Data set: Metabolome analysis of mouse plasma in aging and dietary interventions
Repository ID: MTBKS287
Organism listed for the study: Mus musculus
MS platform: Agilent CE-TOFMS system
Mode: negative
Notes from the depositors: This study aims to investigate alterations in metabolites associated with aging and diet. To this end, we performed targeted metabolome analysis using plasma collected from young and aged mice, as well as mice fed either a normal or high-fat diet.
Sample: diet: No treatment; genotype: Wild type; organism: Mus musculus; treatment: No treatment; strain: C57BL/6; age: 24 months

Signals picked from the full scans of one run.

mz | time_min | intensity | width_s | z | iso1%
61.628 | 8.13 | 1.6e3 | 4 | - | -
59.711 | 8.14 | 1.3e4 | 5 | - | -
121.240 | 8.14 | 2.3e3 | 3 | - | -
61.423 | 8.14 | 1.8e3 | 5 | - | -
106.021 | 8.15 | 1.8e3 | 12 | - | -
121.561 | 8.15 | 1.7e3 | 5 | - | -
60.320 | 8.17 | 5.2e3 | 9 | - | -
118.813 | 8.17 | 1.6e3 | 7 | - | -
60.167 | 8.19 | 7.0e3 | 17 | - | -
118.142 | 8.20 | 1.9e3 | 8 | - | -
60.628 | 8.22 | 3.4e3 | 5 | - | -
96.983 | 8.23 | 1.1e4 | 13 | - | -
61.209 | 8.23 | 2.2e3 | 5 | - | -
69.964 | 8.23 | 2.1e3 | 28 | - | -
59.851 | 8.24 | 9.2e3 | 7 | - | -
60.207 | 8.25 | 6.4e3 | 5 | - | -
58.901 | 8.25 | 3.9e3 | 5 | - | -
61.109 | 8.25 | 2.6e3 | 9 | - | -
92.392 | 8.25 | 2.4e3 | 3 | - | -
60.329 | 8.26 | 5.0e3 | 6 | - | -
60.596 | 8.26 | 3.6e3 | 6 | - | -
118.617 | 8.26 | 1.7e3 | 10 | - | -
119.976 | 8.27 | 6.3e3 | 4 | - | -
58.696 | 8.27 | 4.0e3 | 6 | - | -
61.564 | 8.27 | 1.7e3 | 5 | - | -
58.875 | 8.29 | 4.3e3 | 10 | - | -
120.978 | 8.29 | 2.4e3 | 9 | - | -
121.753 | 8.29 | 1.4e3 | 5 | - | -
59.671 | 8.30 | 1.4e4 | 3 | - | -
59.864 | 8.30 | 9.1e3 | 8 | - | -
61.647 | 8.30 | 1.7e3 | 5 | - | -
58.799 | 8.32 | 4.1e3 | 5 | - | -
120.174 | 8.33 | 7.4e3 | 7 | - | -
120.461 | 8.33 | 4.1e3 | 6 | - | -
60.918 | 8.34 | 2.5e3 | 4 | - | -
118.092 | 8.34 | 2.0e3 | 12 | - | -
77.022 | 8.34 | 1.6e3 | 13 | - | -
60.167 | 8.35 | 6.6e3 | 7 | - | -
121.144 | 8.35 | 2.6e3 | 5 | - | -
69.965 | 8.35 | 2.2e3 | 7 | - | -
58.657 | 8.37 | 3.9e3 | 5 | - | -
655.987 | 8.37 | 1.7e3 | 21 | - | -
120.205 | 8.38 | 7.1e3 | 7 | - | -
60.347 | 8.38 | 5.2e3 | 6 | - | -
61.605 | 8.38 | 1.6e3 | 4 | - | -
118.769 | 8.39 | 1.6e3 | 9 | - | -
61.359 | 8.40 | 2.0e3 | 5 | - | -
118.928 | 8.40 | 1.7e3 | 15 | - | -
61.738 | 8.40 | 1.5e3 | 5 | - | -
59.960 | 8.42 | 7.2e3 | 6 | - | -
58.893 | 8.42 | 4.3e3 | 15 | - | -
120.435 | 8.42 | 4.1e3 | 5 | - | -
58.919 | 8.42 | 4.1e3 | 5 | - | -
118.389 | 8.42 | 1.9e3 | 5 | - | -
60.465 | 8.46 | 4.2e3 | 5 | - | -
61.136 | 8.46 | 2.4e3 | 7 | - | -
124.036 | 8.46 | 2.1e3 | 5 | - | -
58.973 | 8.48 | 4.4e3 | 3 | - | -
61.090 | 8.48 | 3.0e3 | 16 | - | -
80.977 | 8.48 | 2.6e3 | 79 | - | -
61.364 | 8.48 | 2.0e3 | 9 | - | -
61.186 | 8.49 | 2.3e3 | 5 | - | -
118.149 | 8.49 | 2.2e3 | 3 | - | -
73.030 | 8.49 | 1.7e3 | 69 | - | -
137.048 | 8.51 | 1.6e3 | 13 | - | -
58.674 | 8.52 | 4.1e3 | 5 | - | -
60.167 | 8.53 | 7.2e3 | 6 | - | -
120.819 | 8.53 | 2.6e3 | 5 | - | -
118.111 | 8.53 | 1.9e3 | 9 | - | -
121.523 | 8.53 | 1.7e3 | 5 | - | -
106.022 | 8.53 | 1.6e3 | 8 | - | -
121.625 | 8.53 | 1.6e3 | 3 | - | -
60.873 | 8.54 | 2.7e3 | 5 | - | -
92.426 | 8.54 | 2.0e3 | 7 | - | -
128.996 | 8.54 | 1.8e3 | 9 | - | -
120.486 | 8.55 | 4.0e3 | 8 | - | -
61.391 | 8.56 | 1.8e3 | 4 | - | -
59.816 | 8.57 | 1.0e4 | 7 | - | -
118.490 | 8.58 | 1.9e3 | 7 | - | -
134.046 | 8.59 | 1.9e3 | 19 | - | -
118.934 | 8.59 | 1.8e3 | 6 | - | -
72.997 | 8.59 | 1.5e3 | 9 | - | -
60.185 | 8.61 | 6.6e3 | 7 | - | -
118.687 | 8.62 | 1.6e3 | 3 | - | -
121.343 | 8.65 | 2.1e3 | 7 | - | -
128.996 | 8.66 | 2.0e3 | 7 | - | -
59.937 | 8.67 | 7.5e3 | 7 | - | -
60.293 | 8.67 | 5.4e3 | 5 | - | -
61.446 | 8.67 | 1.7e3 | 6 | - | -
92.163 | 8.68 | 4.5e3 | 7 | - | -
69.965 | 8.68 | 2.3e3 | 10 | - | -
117.929 | 8.68 | 1.5e3 | 6 | - | -
118.388 | 8.69 | 1.8e3 | 8 | - | -
60.388 | 8.71 | 5.0e3 | 4 | - | -
58.732 | 8.71 | 4.4e3 | 6 | - | -
118.642 | 8.71 | 1.8e3 | 3 | - | -
61.510 | 8.72 | 1.8e3 | 7 | - | -
118.972 | 8.72 | 1.7e3 | 9 | - | -
58.942 | 8.73 | 4.6e3 | 4 | - | -
118.927 | 8.73 | 1.7e3 | 7 | - | -
58.794 | 8.74 | 4.2e3 | 6 | - | -
106.020 | 8.74 | 1.7e3 | 17 | - | -
121.330 | 8.75 | 2.1e3 | 3 | - | -
129.001 | 8.75 | 1.9e3 | 13 | - | -
92.415 | 8.76 | 2.1e3 | 7 | - | -
67.969 | 8.77 | 8.0e3 | 51 | - | -
119.963 | 8.78 | 6.4e3 | 4 | - | -
118.224 | 8.78 | 1.9e3 | 4 | - | -
61.857 | 8.78 | 1.4e3 | 5 | - | -
72.997 | 8.79 | 1.6e3 | 7 | - | -
61.428 | 8.81 | 1.8e3 | 5 | - | -
119.989 | 8.82 | 5.9e3 | 3 | - | -
61.505 | 8.83 | 1.7e3 | 5 | - | -
75.980 | 8.84 | 2.7e3 | 297 | - | -
91.038 | 8.84 | 2.3e3 | 3 | - | -
74.940 | 8.85 | 8.7e3 | 3 | - | -
69.962 | 8.85 | 4.2e3 | 12 | - | -
118.705 | 8.85 | 1.8e3 | 5 | - | -
98.968 | 8.86 | 5.4e3 | 88 | - | -
92.219 | 8.86 | 3.9e3 | 5 | - | -
121.715 | 8.86 | 1.5e3 | 5 | - | -
59.671 | 8.87 | 1.3e4 | 7 | - | -
120.460 | 8.87 | 4.3e3 | 9 | - | -
58.670 | 8.87 | 4.0e3 | 13 | - | -
60.583 | 8.87 | 3.7e3 | 10 | - | -
123.990 | 8.87 | 2.9e3 | 6 | - | -
60.167 | 8.88 | 7.2e3 | 8 | - | -
121.696 | 8.88 | 1.5e3 | 7 | - | -
60.149 | 8.89 | 7.6e3 | 7 | - | -
120.818 | 8.89 | 2.8e3 | 10 | - | -
118.541 | 8.89 | 1.9e3 | 6 | - | -
61.583 | 8.89 | 1.8e3 | 6 | - | -
194.984 | 8.89 | 1.7e3 | 5 | - | -
60.113 | 8.91 | 8.9e3 | 6 | - | -
58.973 | 8.91 | 4.6e3 | 6 | - | -
60.964 | 8.91 | 2.5e3 | 7 | - | -
61.191 | 8.91 | 2.5e3 | 7 | - | -
120.921 | 8.91 | 2.5e3 | 7 | - | -
61.227 | 8.91 | 2.3e3 | 7 | - | -
61.273 | 8.91 | 2.2e3 | 8 | - | -
144.991 | 8.91 | 1.7e3 | 5 | - | -
61.656 | 8.91 | 1.7e3 | 7 | - | -
150.049 | 8.91 | 1.5e3 | 98 | - | -
58.803 | 8.92 | 4.2e3 | 7 | - | -
92.214 | 8.92 | 4.0e3 | 11 | - | -
60.746 | 8.92 | 3.2e3 | 12 | - | -
152.061 | 8.92 | 2.1e3 | 7 | - | -
60.538 | 8.93 | 3.9e3 | 6 | - | -
58.571 | 8.93 | 3.4e3 | 7 | - | -
61.091 | 8.93 | 3.2e3 | 15 | - | -
118.857 | 8.93 | 1.7e3 | 4 | - | -
121.446 | 8.94 | 2.0e3 | 6 | - | -
121.202 | 8.95 | 2.6e3 | 7 | - | -
118.503 | 8.95 | 1.9e3 | 7 | - | -
60.131 | 8.96 | 8.6e3 | 12 | - | -
59.941 | 8.96 | 8.0e3 | 10 | - | -
120.972 | 8.96 | 2.7e3 | 7 | - | -
61.419 | 8.96 | 2.0e3 | 5 | - | -
60.185 | 8.97 | 7.0e3 | 5 | - | -
120.244 | 8.97 | 5.7e3 | 7 | - | -
120.793 | 8.97 | 3.0e3 | 3 | - | -
120.857 | 8.97 | 2.6e3 | 6 | - | -
120.895 | 8.97 | 2.6e3 | 9 | - | -
118.934 | 8.97 | 1.9e3 | 5 | - | -
118.591 | 8.97 | 1.9e3 | 3 | - | -
118.642 | 8.97 | 1.8e3 | 11 | - | -
137.044 | 8.97 | 1.7e3 | 15 | - | -
110.973 | 8.98 | 5.9e3 | 9 | - | -
92.437 | 8.98 | 2.2e3 | 14 | - | -
61.483 | 8.98 | 1.9e3 | 5 | - | -
92.148 | 8.99 | 8.9e3 | 13 | - | -
60.257 | 8.99 | 5.9e3 | 10 | - | -
120.646 | 8.99 | 3.4e3 | 5 | - | -
60.755 | 8.99 | 3.0e3 | 7 | - | -
208.946 | 8.99 | 1.8e3 | 8 | - | -
121.510 | 9.01 | 1.8e3 | 5 | - | -
124.952 | 9.02 | 3.5e3 | 6 | - | -
196.926 | 9.03 | 5.2e3 | 6 | - | -
60.149 | 9.04 | 7.4e3 | 5 | - | -
206.923 | 9.04 | 1.7e3 | 3 | - | -
119.810 | 9.05 | 9.6e3 | 5 | - | -
60.538 | 9.05 | 3.8e3 | 5 | - | -
79.956 | 9.05 | 2.3e3 | 8 | - | -
92.521 | 9.05 | 1.7e3 | 6 | - | -
121.369 | 9.06 | 2.2e3 | 5 | - | -
57.977 | 9.07 | 8.8e3 | 3 | - | -
60.185 | 9.07 | 7.0e3 | 6 | - | -
106.022 | 9.07 | 2.1e3 | 86 | - | -
58.968 | 9.08 | 4.6e3 | 5 | - | -
120.946 | 9.08 | 2.5e3 | 5 | - | -
124.036 | 9.08 | 2.3e3 | 34 | - | -
121.254 | 9.10 | 2.1e3 | 4 | - | -
118.130 | 9.10 | 2.1e3 | 6 | - | -
152.065 | 9.11 | 1.9e3 | 10 | - | -
92.192 | 9.12 | 4.2e3 | 27 | - | -
121.542 | 9.13 | 1.8e3 | 6 | - | -
119.790 | 9.14 | 9.9e3 | 4 | - | -
61.747 | 9.14 | 1.5e3 | 5 | - | -
60.727 | 9.15 | 3.3e3 | 5 | - | -
94.991 | 9.15 | 2.5e3 | 64 | - | -
152.060 | 9.15 | 1.9e3 | 12 | - | -
137.048 | 9.16 | 2.0e3 | 21 | - | -
120.174 | 9.17 | 7.7e3 | 34 | - | -
121.715 | 9.17 | 1.6e3 | 7 | - | -
91.036 | 9.18 | 1.7e3 | 13 | - | -
121.753 | 9.18 | 1.5e3 | 10 | - | -
118.521 | 9.20 | 1.9e3 | 5 | - | -
120.889 | 9.21 | 2.8e3 | 7 | - | -
60.796 | 9.22 | 3.1e3 | 4 | - | -
150.049 | 9.23 | 1.6e3 | 7 | - | -
92.148 | 9.24 | 8.7e3 | 5 | - | -
60.700 | 9.24 | 3.3e3 | 9 | - | -
122.047 | 9.25 | 3.0e3 | 6 | - | -
144.997 | 9.26 | 1.9e3 | 29 | - | -
61.857 | 9.26 | 1.5e3 | 3 | - | -
118.017 | 9.27 | 1.9e3 | 5 | - | -
60.909 | 9.28 | 2.8e3 | 11 | - | -
60.873 | 9.28 | 2.6e3 | 6 | - | -
62.028 | 9.30 | 2.4e3 | 7 | - | -
73.028 | 9.30 | 1.4e3 | 7 | - | -
92.134 | 9.31 | 8.7e3 | 11 | - | -
92.163 | 9.32 | 4.9e3 | 10 | - | -
120.850 | 9.32 | 2.7e3 | 5 | - | -
61.446 | 9.32 | 1.9e3 | 9 | - | -
60.528 | 9.33 | 4.3e3 | 7 | - | -
60.592 | 9.33 | 3.9e3 | 7 | - | -
60.828 | 9.33 | 2.9e3 | 7 | - | -
120.985 | 9.33 | 2.5e3 | 8 | - | -
59.955 | 9.34 | 7.8e3 | 9 | - | -
118.876 | 9.34 | 1.7e3 | 5 | - | -
150.045 | 9.34 | 1.5e3 | 35 | - | -
61.788 | 9.34 | 1.5e3 | 7 | - | -
60.257 | 9.35 | 6.2e3 | 5 | - | -
118.756 | 9.35 | 1.6e3 | 7 | - | -
92.315 | 9.36 | 3.0e3 | 7 | - | -
92.192 | 9.37 | 4.4e3 | 36 | - | -
137.044 | 9.37 | 1.8e3 | 6 | - | -
61.090 | 9.38 | 3.3e3 | 31 | - | -
118.073 | 9.38 | 1.9e3 | 11 | - | -
118.705 | 9.38 | 1.8e3 | 5 | - | -
60.185 | 9.40 | 7.0e3 | 8 | - | -
60.321 | 9.40 | 5.3e3 | 8 | - | -
58.768 | 9.41 | 4.5e3 | 6 | - | -
58.972 | 9.41 | 4.3e3 | 5 | - | -
58.555 | 9.41 | 3.2e3 | 7 | - | -
92.544 | 9.41 | 1.5e3 | 8 | - | -
120.409 | 9.42 | 4.7e3 | 6 | - | -
120.486 | 9.42 | 4.2e3 | 7 | - | -
59.887 | 9.43 | 8.9e3 | 5 | - | -
119.931 | 9.44 | 7.5e3 | 12 | - | -
60.564 | 9.44 | 3.9e3 | 7 | - | -
61.908 | 9.44 | 1.4e3 | 6 | - | -
118.382 | 9.45 | 2.1e3 | 7 | - | -
61.656 | 9.47 | 1.6e3 | 5 | - | -
120.276 | 9.50 | 5.6e3 | 7 | - | -
92.214 | 9.50 | 3.6e3 | 9 | - | -
61.154 | 9.50 | 2.4e3 | 5 | - | -
118.819 | 9.50 | 1.7e3 | 8 | - | -
59.980 | 9.51 | 1.3e4 | 7 | - | -
152.060 | 9.51 | 1.8e3 | 3 | - | -
117.910 | 9.51 | 1.5e3 | 5 | - | -
60.492 | 9.52 | 4.4e3 | 5 | - | -
60.465 | 9.52 | 4.4e3 | 5 | - | -
120.844 | 9.52 | 2.7e3 | 4 | - | -
123.990 | 9.52 | 2.3e3 | 5 | - | -
118.928 | 9.52 | 1.8e3 | 6 | - | -
120.486 | 9.54 | 4.2e3 | 5 | - | -
92.577 | 9.54 | 1.7e3 | 8 | - | -
77.024 | 9.54 | 1.5e3 | 19 | - | -
121.369 | 9.55 | 2.1e3 | 7 | - | -
61.391 | 9.55 | 2.0e3 | 4 | - | -
61.802 | 9.55 | 1.5e3 | 5 | - | -
92.133 | 9.56 | 9.2e3 | 7 | - | -
118.490 | 9.56 | 2.0e3 | 5 | - | -
61.113 | 9.59 | 2.8e3 | 8 | - | -
137.044 | 9.60 | 1.9e3 | 9 | - | -
60.167 | 9.61 | 7.1e3 | 9 | - | -
60.185 | 9.61 | 7.0e3 | 9 | - | -
58.705 | 9.61 | 4.1e3 | 5 | - | -
124.036 | 9.61 | 2.3e3 | 17 | - | -
194.984 | 9.61 | 1.8e3 | 21 | - | -
61.875 | 9.61 | 1.5e3 | 11 | - | -
60.460 | 9.62 | 4.3e3 | 4 | - | -
121.382 | 9.62 | 2.0e3 | 4 | - | -
59.878 | 9.63 | 8.9e3 | 5 | - | -
58.723 | 9.63 | 4.4e3 | 7 | - | -
144.992 | 9.63 | 1.8e3 | 8 | - | -
119.982 | 9.64 | 6.8e3 | 4 | - | -
61.337 | 9.64 | 2.0e3 | 6 | - | -
61.400 | 9.65 | 2.0e3 | 7 | - | -
60.809 | 9.66 | 2.9e3 | 7 | - | -
194.989 | 9.66 | 1.9e3 | 12 | - | -
121.407 | 9.67 | 1.9e3 | 9 | - | -
137.048 | 9.67 | 1.8e3 | 12 | - | -
121.715 | 9.67 | 1.6e3 | 11 | - | -
58.857 | 9.69 | 4.6e3 | 9 | - | -
60.664 | 9.69 | 3.3e3 | 5 | - | -
61.510 | 9.70 | 1.7e3 | 5 | - | -
682.029 | 9.70 | 1.6e3 | 5 | - | -
92.148 | 9.72 | 9.1e3 | 7 | - | -
92.583 | 9.72 | 1.6e3 | 9 | - | -
150.049 | 9.73 | 1.8e3 | 15 | - | -
119.721 | 9.74 | 1.1e4 | 6 | - | -
118.547 | 9.74 | 1.9e3 | 8 | - | -
61.715 | 9.74 | 1.5e3 | 7 | - | -
58.835 | 9.75 | 4.3e3 | 4 | - | -
150.044 | 9.75 | 1.6e3 | 29 | - | -
119.867 | 9.76 | 8.2e3 | 8 | - | -
58.674 | 9.76 | 4.1e3 | 4 | - | -
60.546 | 9.76 | 3.8e3 | 10 | - | -
120.480 | 9.77 | 4.0e3 | 8 | - | -
58.520 | 9.77 | 2.6e3 | 7 | - | -
91.036 | 9.77 | 2.2e3 | 9 | - | -
60.610 | 9.79 | 3.7e3 | 6 | - | -
194.984 | 9.80 | 2.0e3 | 22 | - | -
682.020 | 9.80 | 1.8e3 | 7 | - | -
60.094 | 9.82 | 1.0e4 | 5 | - | -
92.134 | 9.82 | 9.2e3 | 4 | - | -
58.803 | 9.82 | 4.3e3 | 5 | - | -
58.875 | 9.82 | 4.2e3 | 8 | - | -
61.437 | 9.82 | 1.9e3 | 8 | - | -
61.610 | 9.82 | 1.7e3 | 6 | - | -
120.358 | 9.83 | 5.0e3 | 3 | - | -
92.147 | 9.86 | 8.7e3 | 5 | - | -
124.036 | 9.86 | 2.4e3 | 18 | - | -
118.813 | 9.86 | 1.8e3 | 7 | - | -
61.747 | 9.86 | 1.6e3 | 7 | - | -
121.350 | 9.87 | 2.1e3 | 6 | - | -
137.044 | 9.87 | 2.0e3 | 35 | - | -
121.433 | 9.87 | 1.9e3 | 10 | - | -
60.338 | 9.89 | 5.3e3 | 6 | - | -
60.438 | 9.89 | 4.4e3 | 4 | - | -
118.896 | 9.89 | 1.8e3 | 4 | - | -
61.738 | 9.89 | 1.6e3 | 6 | - | -
58.737 | 9.90 | 4.1e3 | 5 | - | -
120.870 | 9.90 | 2.8e3 | 5 | - | -
144.997 | 9.90 | 1.7e3 | 32 | - | -
58.785 | 9.91 | 4.5e3 | 5 | - | -
682.030 | 9.91 | 1.9e3 | 9 | - | -
121.523 | 9.91 | 1.7e3 | 5 | - | -
58.514 | 9.92 | 2.6e3 | 9 | - | -
118.186 | 9.92 | 2.1e3 | 6 | - | -
60.121 | 9.93 | 9.0e3 | 16 | - | -
118.629 | 9.94 | 1.8e3 | 5 | - | -
118.782 | 9.94 | 1.7e3 | 8 | - | -
118.674 | 9.95 | 1.7e3 | 6 | - | -
60.167 | 9.96 | 7.0e3 | 19 | - | -
60.208 | 9.96 | 6.3e3 | 5 | - | -
120.410 | 9.96 | 4.4e3 | 5 | - | -
58.830 | 9.97 | 4.1e3 | 3 | - | -
121.465 | 9.97 | 1.9e3 | 5 | - | -
59.983 | 9.99 | 1.4e4 | 9 | - | -
58.572 | 9.99 | 3.2e3 | 7 | - | -
92.337 | 9.99 | 2.7e3 | 4 | - | -
61.501 | 9.99 | 1.8e3 | 7 | - | -
120.276 | 10.00 | 5.6e3 | 4 | - | -
118.047 | 10.00 | 2.1e3 | 9 | - | -
194.989 | 10.00 | 1.8e3 | 20 | - | -
91.035 | 10.00 | 1.5e3 | 7 | - | -
59.980 | 10.01 | 1.3e4 | 7 | - | -
92.220 | 10.01 | 3.6e3 | 5 | - | -
61.382 | 10.01 | 2.2e3 | 13 | - | -
137.048 | 10.01 | 1.7e3 | 11 | - | -
120.320 | 10.02 | 5.3e3 | 6 | - | -
123.990 | 10.02 | 2.0e3 | 7 | - | -
59.744 | 10.04 | 1.1e4 | 7 | - | -
118.079 | 10.04 | 2.1e3 | 7 | - | -
60.420 | 10.05 | 4.9e3 | 8 | - | -
58.613 | 10.05 | 3.7e3 | 5 | - | -
144.997 | 10.05 | 1.8e3 | 27 | - | -
92.192 | 10.06 | 4.0e3 | 16 | - | -
60.710 | 10.06 | 3.1e3 | 9 | - | -
124.032 | 10.06 | 2.1e3 | 7 | - | -
118.186 | 10.06 | 2.0e3 | 6 | - | -
61.683 | 10.06 | 1.6e3 | 7 | - | -
666.025 | 10.06 | 1.6e3 | 170 | - | -
60.329 | 10.07 | 5.6e3 | 5 | - | -
61.711 | 10.07 | 1.7e3 | 9 | - | -
121.228 | 10.09 | 2.5e3 | 7 | - | -
60.212 | 10.10 | 6.7e3 | 5 | - | -
61.277 | 10.10 | 2.2e3 | 5 | - | -
60.837 | 10.11 | 2.7e3 | 5 | - | -
59.824 | 10.12 | 9.3e3 | 6 | - | -
60.144 | 10.12 | 7.4e3 | 7 | - | -
118.275 | 10.12 | 2.0e3 | 7 | - | -
94.989 | 10.12 | 1.9e3 | 5 | - | -
61.775 | 10.12 | 1.5e3 | 5 | - | -
119.650 | 10.13 | 1.3e4 | 6 | - | -
191.021 | 10.13 | 8.3e3 | 3 | - | -
91.004 | 10.13 | 5.3e3 | 155 | - | -
121.664 | 10.13 | 1.6e3 | 5 | - | -
173.009 | 10.15 | 1.3e4 | 3 | - | -
60.167 | 10.15 | 7.3e3 | 4 | - | -
58.857 | 10.16 | 4.2e3 | 5 | - | -
60.891 | 10.16 | 2.8e3 | 6 | - | -
118.471 | 10.16 | 2.1e3 | 9 | - | -
60.203 | 10.18 | 6.8e3 | 5 | - | -
60.442 | 10.18 | 4.6e3 | 7 | - | -
92.292 | 10.18 | 2.9e3 | 11 | - | -
121.279 | 10.18 | 2.2e3 | 7 | - | -
